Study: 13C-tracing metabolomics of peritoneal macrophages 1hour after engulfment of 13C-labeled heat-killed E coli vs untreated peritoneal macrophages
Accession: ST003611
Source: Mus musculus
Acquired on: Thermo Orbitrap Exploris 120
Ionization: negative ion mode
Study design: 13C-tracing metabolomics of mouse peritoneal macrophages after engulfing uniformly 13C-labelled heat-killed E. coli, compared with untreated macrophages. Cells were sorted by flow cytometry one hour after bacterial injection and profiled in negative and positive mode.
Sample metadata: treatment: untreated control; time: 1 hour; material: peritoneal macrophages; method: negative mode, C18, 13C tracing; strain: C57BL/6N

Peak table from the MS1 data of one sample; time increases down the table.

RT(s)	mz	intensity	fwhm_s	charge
37	181.072	8.7e5	1	1
37	475.190	8.0e5	1	1
37	662.102	5.5e5	1	-
37	612.136	4.9e5	1	-
37	384.088	4.8e5	1	-
37	585.098	3.7e5	1	-
37	235.076	3.4e5	1	-
37	222.924	3.0e5	1	-
37	118.051	2.7e5	2	-
37	487.121	2.4e5	1	-
37	238.091	2.3e5	1	-
37	79.957	2.3e5	1	-
37	238.088	1.9e5	1	-
37	460.083	1.7e5	1	-
37	295.050	1.4e5	2	-
37	79.956	1.4e5	1	-
37	377.086	1.2e5	5	-
37	174.088	9.3e4	1	-
37	544.175	8.5e4	1	-
37	88.040	6.3e5	1	-
37	71.014	5.7e5	2	-
37	101.024	5.5e5	3	-
37	161.046	4.8e5	2	-
37	217.048	4.6e5	1	-
37	119.035	4.3e5	2	-
37	143.035	2.3e5	2	-
37	117.056	2.3e5	2	-
37	304.071	2.3e5	1	-
37	225.062	1.9e5	1	-
37	131.035	1.6e5	3	-
37	337.017	1.4e5	2	-
37	466.124	1.4e5	2	-
37	220.119	1.3e5	1	-
37	219.045	1.3e5	1	-
37	115.051	1.2e5	3	-
37	497.172	1.2e5	1	-
37	579.208	1.2e5	1	-
37	149.046	9.5e4	1	-
37	113.036	9.0e4	2	-
37	277.033	6.6e5	1	-
37	285.989	4.5e5	4	-
37	278.981	4.4e5	1	-
37	369.120	3.7e5	2	-
37	194.049	2.1e5	1	-
37	176.093	2.0e5	1	-
37	401.130	9.9e4	2	-
37	234.976	8.2e5	4	1
37	114.056	8.1e5	1	-
37	341.109	1.5e5	1	-
38	105.017	3.6e5	1	-
38	154.062	2.4e5	1	-
38	85.029	9.7e5	1	-
38	201.077	9.5e5	1	-
38	361.150	9.3e5	1	-
38	373.150	9.3e5	1	-
38	327.145	8.9e5	1	-
38	129.056	8.6e5	1	-
38	387.166	8.5e5	1	-
38	317.161	8.5e5	1	-
38	259.082	8.5e5	1	-
38	331.176	8.5e5	1	-
38	359.171	8.4e5	1	-
38	145.087	8.1e5	1	-
38	183.103	8.0e5	2	-
38	303.145	8.0e5	1	-
38	401.182	7.9e5	1	-
38	347.171	7.9e5	1	-
38	371.171	7.8e5	1	-
38	116.072	7.7e5	1	-
38	389.182	7.7e5	1	-
38	341.124	7.5e5	1	-
38	239.093	7.5e5	1	-
38	297.134	7.4e5	1	-
38	373.187	7.2e5	1	-
38	197.082	7.2e5	1	-
38	403.197	7.1e5	1	-
38	143.071	7.1e5	1	-
38	169.087	6.9e5	1	-
38	261.098	6.7e5	2	-
38	355.140	6.7e5	1	-
38	247.119	6.7e5	1	-
38	301.166	6.6e5	1	-
38	369.156	6.5e5	1	-
38	347.135	6.4e5	1	-
38	159.066	6.4e5	1	-
38	137.036	6.3e5	2	-
38	371.135	6.2e5	1	-
38	289.093	5.9e5	1	-
38	245.139	5.9e5	1	-
38	345.119	5.8e5	1	-
38	341.161	5.7e5	1	-
38	327.109	5.6e5	1	-
38	241.072	5.5e5	1	-
38	211.098	5.5e5	1	-
38	173.046	5.5e5	1	-
38	343.176	5.4e5	1	-
38	301.093	5.4e5	1	-
38	145.051	5.2e5	1	-
38	231.124	5.2e5	1	-
38	401.145	5.2e5	1	-
38	229.072	5.1e5	1	-
38	399.166	5.1e5	1	-
38	173.082	5.1e5	1	-
38	157.051	5.0e5	1	-
38	183.066	4.9e5	1	-
38	271.155	4.7e5	1	-
38	383.134	4.7e5	1	-
38	319.140	4.7e5	1	-
38	333.156	4.6e5	1	-
38	429.177	4.6e5	1	-
38	127.040	4.4e5	1	-
38	385.187	4.4e5	1	-
38	413.182	4.3e5	1	-
38	431.192	4.2e5	1	-
38	253.106	4.2e5	2	-
38	219.087	4.2e5	1	-
38	167.071	4.0e5	1	-
38	153.092	4.0e5	1	-
38	269.139	4.0e5	1	-
38	445.172	3.9e5	1	-
38	415.197	3.8e5	1	-
38	443.192	3.8e5	1	-
38	445.208	3.8e5	1	-
38	305.124	3.7e5	1	-
38	405.177	3.5e5	1	-
38	245.067	3.4e5	1	-
38	189.077	3.3e5	1	-
38	275.150	3.3e5	1	-
38	169.051	3.1e5	1	-
38	199.061	3.1e5	1	-
38	99.045	3.1e5	2	-
38	87.045	3.0e5	1	-
38	413.145	3.0e5	1	-
38	267.087	3.0e5	1	-
38	473.203	3.0e5	1	-
38	97.066	3.0e5	1	-
38	427.161	3.0e5	1	-
38	247.082	2.9e5	1	-
38	457.208	2.9e5	1	-
38	353.124	2.7e5	1	-
38	155.071	2.6e5	3	-
38	131.071	2.6e5	1	-
38	443.156	2.5e5	1	-
38	217.072	2.5e5	2	-
38	339.108	2.4e5	2	-
38	333.119	2.3e5	1	-
38	419.192	2.3e5	1	-
38	115.040	2.2e5	9	-
38	461.203	2.1e5	1	-
38	113.061	2.0e5	2	-
38	419.154	1.7e5	2	-
38	112.052	1.3e5	1	-
38	142.998	9.3e5	1	-
38	129.019	8.0e5	1	-
38	205.035	6.5e5	1	-
38	212.090	5.9e5	1	-
38	112.988	5.9e5	1	-
38	403.161	4.7e5	1	-
38	164.072	4.4e5	1	-
38	357.118	4.3e5	1	-
38	233.103	4.0e5	2	-
38	111.009	4.0e5	1	-
38	233.030	3.6e5	1	-
38	101.061	3.3e5	2	-
38	277.129	3.1e5	2	-
38	397.149	2.8e5	1	-
38	417.213	2.3e5	1	-
38	157.123	2.2e5	14	-
38	221.121	2.2e5	5	-
38	73.029	1.8e5	2	-
38	425.144	1.5e5	2	-
38	95.025	1.1e5	1	-
38	130.944	9.5e5	6	-
38	350.945	2.1e5	3	-
39	364.961	9.7e5	3	-
39	206.010	8.3e5	2	-
39	239.078	6.3e5	3	-
39	260.976	6.2e5	3	-
39	319.095	2.6e5	2	-
39	320.971	2.5e5	1	-
39	280.979	2.3e5	2	-
39	370.017	1.9e5	2	-
39	191.995	1.7e5	1	-
39	288.014	1.5e5	1	-
39	432.948	1.5e5	1	-
39	118.970	3.9e5	2	-
39	528.967	3.7e5	2	-
39	204.124	3.4e5	2	-
39	577.010	2.6e5	3	-
39	268.942	2.6e5	2	-
39	299.099	2.2e5	3	-
39	590.942	1.7e5	2	-
39	525.016	1.7e5	3	-
39	444.985	1.7e5	2	-
39	788.937	1.5e5	1	-
39	112.986	7.4e5	7	-
39	619.020	6.2e5	2	-
39	715.038	6.1e5	2	-
39	545.973	4.5e5	3	2
39	467.011	3.6e5	3	-
